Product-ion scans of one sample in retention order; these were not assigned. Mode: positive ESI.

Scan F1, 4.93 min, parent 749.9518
(464.280 100),(465.284 30),(466.281 9)
(482.290 28),(483.296 10),(500.298 8)

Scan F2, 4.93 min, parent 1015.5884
(462.266 29),(464.279 100),(465.283 27)
(480.275 25),(482.289 46),(483.291 11)
(498.288 26),(500.298 17),(516.297 9)
(522.280 10)

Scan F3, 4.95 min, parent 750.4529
(464.280 100),(465.283 24),(466.283 7)
(482.292 29),(483.295 10),(500.301 6)

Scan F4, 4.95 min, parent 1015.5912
(462.260 31),(464.278 100),(465.283 29)
(466.287 9),(480.276 25),(482.288 39)
(483.294 11),(498.287 25),(500.298 20)
(516.294 11)

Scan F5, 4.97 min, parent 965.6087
(412.281 77),(413.285 21),(430.293 100)
(431.298 21),(448.302 31),(464.282 64)
(465.283 26),(466.314 63),(467.312 15)
(482.290 15)

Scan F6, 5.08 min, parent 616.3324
(86.096 10),(110.072 9),(120.082 4)
(130.050 6),(147.075 40),(195.109 3)
(197.122 4),(227.097 10),(244.127 100)
(245.130 17)

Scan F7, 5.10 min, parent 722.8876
(86.096 32),(187.069 100),(254.144 22)
(272.156 36),(300.154 90),(375.223 17)
(462.263 28),(573.317 36),(573.811 17)
(574.317 17)

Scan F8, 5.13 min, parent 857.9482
(133.062 49),(204.097 100),(254.149 21)
(263.135 34),(272.159 23),(333.136 37)
(385.241 42),(446.227 21),(516.278 71)
(517.290 28)

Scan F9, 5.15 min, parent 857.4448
(133.059 43),(204.096 100),(272.158 19)
(315.128 19),(333.137 44),(357.255 18)
(385.240 53),(446.222 35),(516.282 89)
(517.285 32)

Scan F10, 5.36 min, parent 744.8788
(120.081 14),(147.076 100),(185.162 18)
(229.153 14),(244.133 20),(260.159 73)
(342.183 14),(379.291 14),(488.248 62)
(490.246 15)

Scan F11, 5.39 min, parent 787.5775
(201.120 5),(213.157 4),(344.255 3)
(355.259 4),(361.281 48),(362.284 10)
(373.273 5),(379.293 100),(380.299 21)
(381.298 6)

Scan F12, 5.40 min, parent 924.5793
(263.135 15),(355.230 15),(355.258 34)
(373.264 33),(462.264 67),(480.272 100)
(481.280 34),(482.278 14),(498.285 48)
(516.299 31)

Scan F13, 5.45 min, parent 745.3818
(86.097 16),(130.050 20),(147.076 99)
(185.164 12),(260.158 100),(261.160 11)
(342.175 18),(488.252 75),(489.248 16)
(490.242 12)

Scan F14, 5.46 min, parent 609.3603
(109.102 72),(110.071 19),(145.114 22)
(184.072 20),(215.141 18),(269.188 43)
(271.200 36),(272.208 20),(433.329 100)
(434.330 45)

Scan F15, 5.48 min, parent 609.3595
(86.098 25),(109.100 72),(110.071 19)
(129.102 21),(145.120 31),(184.072 52)
(269.187 33),(271.206 53),(433.331 100)
(434.331 31)

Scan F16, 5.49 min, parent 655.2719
(84.080 13),(110.073 12),(129.102 15)
(159.093 9),(226.117 11),(227.109 9)
(229.153 11),(244.126 9),(245.144 11)
(655.275 100)

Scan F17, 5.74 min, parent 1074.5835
(229.154 9),(242.141 13),(244.128 100)
(263.136 7),(357.215 11),(569.329 12)
(578.336 8),(716.403 14),(717.391 7)
(966.491 7)

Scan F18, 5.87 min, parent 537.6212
(84.082 14),(136.074 36),(148.003 46)
(184.074 26),(187.107 15),(189.092 13)
(201.123 100),(229.117 18),(260.141 17)
(520.261 16)

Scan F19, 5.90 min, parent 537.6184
(104.107 15),(120.080 14),(136.075 35)
(143.117 14),(175.119 16),(184.075 27)
(201.122 100),(251.105 14),(413.259 15)
(518.285 13)

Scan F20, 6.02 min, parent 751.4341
(136.073 13),(147.073 7),(197.123 7)
(201.123 10),(205.076 8),(211.140 8)
(282.272 7),(437.190 100),(438.193 33)
(554.234 7)

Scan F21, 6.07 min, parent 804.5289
(104.107 17),(431.215 38),(432.221 10)
(490.287 100),(491.289 25),(492.292 5)

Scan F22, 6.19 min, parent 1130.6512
(311.253 12),(391.215 4),(434.264 13)
(435.270 3),(452.274 100),(453.279 25)
(454.277 3),(494.325 4),(518.322 15)
(519.327 3)

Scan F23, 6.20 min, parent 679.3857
(123.116 10),(135.116 11),(149.131 11)
(175.147 11),(245.223 67),(246.226 10)
(263.234 100),(264.237 16),(337.270 58)
(338.274 16)

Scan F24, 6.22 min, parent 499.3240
(104.106 25),(105.111 17),(107.087 7)
(125.001 6),(184.071 100),(185.075 40)
(186.075 48),(194.999 6),(311.252 6)
(312.254 6)

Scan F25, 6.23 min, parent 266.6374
(104.106 55),(112.990 25),(124.999 27)
(162.946 20),(180.955 24),(184.072 100)
(190.963 31),(198.963 18),(216.975 38)
(228.976 27)

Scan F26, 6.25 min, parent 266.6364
(104.106 32),(112.990 18),(136.928 22)
(162.946 14),(184.071 100),(190.952 14)
(198.966 22),(210.968 15),(216.976 20)
(228.977 14)

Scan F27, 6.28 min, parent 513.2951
(86.098 5),(104.107 57),(146.981 8)
(184.072 7),(245.227 3),(311.254 7)
(457.229 100),(458.230 9),(462.262 4)

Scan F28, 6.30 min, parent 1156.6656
(337.272 98),(338.274 19),(478.289 100)
(479.292 24),(480.298 3)

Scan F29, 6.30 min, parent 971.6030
(104.107 13),(184.071 11),(263.243 4)
(313.262 3),(476.300 6),(494.226 3)
(494.318 100),(495.323 27),(496.330 5)
(516.300 3)

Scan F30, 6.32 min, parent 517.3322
(104.107 44),(146.978 12),(184.071 100)
(185.077 6),(245.223 5),(263.233 7)
(311.255 9),(312.259 5),(457.228 35)
(458.230 11)

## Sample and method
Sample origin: Mus musculus
MS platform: maXis
Preparation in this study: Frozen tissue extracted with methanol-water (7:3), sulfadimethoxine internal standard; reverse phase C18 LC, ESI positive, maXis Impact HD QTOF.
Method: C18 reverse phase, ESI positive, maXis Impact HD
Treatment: gavage of phenylalanocholic, leucocholic and tyrosocholic acid mix
Background: antibiotic treated (ampicillin, vancomycin, neomycin, metronidazole)
Extract: methanol-water (7:3)
Health: healthy
Material: jejunum
Project: Antibiotic Mice All Tissue
